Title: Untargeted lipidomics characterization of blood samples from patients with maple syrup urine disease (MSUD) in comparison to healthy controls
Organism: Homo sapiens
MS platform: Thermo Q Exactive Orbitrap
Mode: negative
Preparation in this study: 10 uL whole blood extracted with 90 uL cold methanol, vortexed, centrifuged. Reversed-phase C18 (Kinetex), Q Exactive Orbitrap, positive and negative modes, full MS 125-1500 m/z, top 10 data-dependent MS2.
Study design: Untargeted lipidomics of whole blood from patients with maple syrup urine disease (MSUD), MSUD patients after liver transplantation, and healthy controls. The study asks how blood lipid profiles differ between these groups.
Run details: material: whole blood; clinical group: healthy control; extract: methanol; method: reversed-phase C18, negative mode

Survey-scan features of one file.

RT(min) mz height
3.52 955.7096 9.7e5
3.52 870.7058 7.7e5
3.52 654.6025 6.4e5
3.52 722.6308 5.2e5
3.52 696.6161 3.9e5
3.52 637.5909 3.6e5
3.52 989.7669 3.6e5
3.52 730.6404 3.4e5
3.54 739.5885 8.2e6
3.54 692.6201 3.7e6
3.54 945.7395 1.7e6
3.54 849.6625 1.6e6
3.54 666.6045 1.3e6
3.54 876.6802 1.0e6
3.54 919.7239 9.0e5
3.54 617.4823 7.5e5
3.54 654.5808 6.5e5
3.54 763.5884 4.3e5
3.54 1060.7881 3.5e5
3.54 742.6572 3.2e5
3.56 706.6357 7.0e7
3.56 680.6200 2.0e7
3.56 709.6101 8.5e6
3.56 682.5913 6.9e6
3.56 646.6139 6.4e6
3.56 683.5949 5.9e6
3.56 887.7229 5.4e6
3.56 620.5983 2.0e6
3.56 656.5760 2.0e6
3.56 681.5683 1.7e6
3.56 736.6469 1.1e6
3.56 806.6010 1.1e6
3.56 305.1976 8.2e5
3.56 971.7554 5.4e5
3.56 784.6222 5.2e5
3.56 712.6488 5.0e5
3.56 943.7227 3.9e5
3.56 365.2187 3.5e5
3.57 732.6516 2.0e6
3.57 921.7389 7.9e5
3.57 810.6392 5.1e5
3.57 914.7210 4.0e5
3.59 901.7387 1.1e7
3.59 694.6359 5.7e6
3.59 947.7553 4.5e6
3.59 724.6470 1.8e6
3.59 720.6514 1.3e6
3.59 726.6622 1.3e6
3.59 664.6251 9.1e5
3.59 697.6108 8.1e5
3.59 877.6850 6.7e5
3.59 670.5919 6.2e5
3.59 930.7152 4.7e5
3.59 634.6143 4.5e5
3.59 700.6017 4.4e5
3.59 618.4847 3.7e5
3.59 905.7069 3.6e5
3.59 923.7094 3.3e5
3.60 973.7709 1.6e6
3.60 982.7847 9.7e5
3.62 708.6515 4.5e7
3.62 711.6261 5.8e6
3.62 684.6075 5.5e6
3.62 648.6297 3.6e6
3.62 734.6672 3.2e6
3.62 929.7444 1.3e6
3.62 666.6404 7.9e5
3.62 808.6131 7.1e5
3.62 738.6622 4.6e5
3.64 723.5939 2.0e6
3.64 692.6567 1.7e6
3.64 975.7848 8.5e5
3.64 1016.8066 3.4e5
3.64 950.7727 3.3e5
3.65 931.7610 4.0e6
3.65 722.6673 2.6e6
3.65 905.7460 1.5e6
3.65 917.7437 4.4e5
3.65 686.6233 4.3e5
3.65 1010.8160 3.7e5
3.65 927.7284 3.6e5
3.65 916.7356 3.4e5
3.65 714.6419 3.4e5
3.66 957.7764 1.0e6
3.66 908.7202 4.8e5
3.66 934.7356 4.5e5
3.66 933.7340 3.4e5
3.67 736.6832 3.5e6
3.67 930.7492 7.2e5
3.67 907.7145 4.2e5
3.67 739.6581 4.1e5
3.68 694.6724 3.0e6
3.68 933.7753 2.4e6
3.68 907.7593 5.1e5
3.68 955.7601 3.5e5
3.69 959.7920 1.0e6
3.69 708.6881 3.2e5
3.70 701.5947 2.1e6
3.76 715.6107 5.2e5
3.80 863.6914 4.6e5
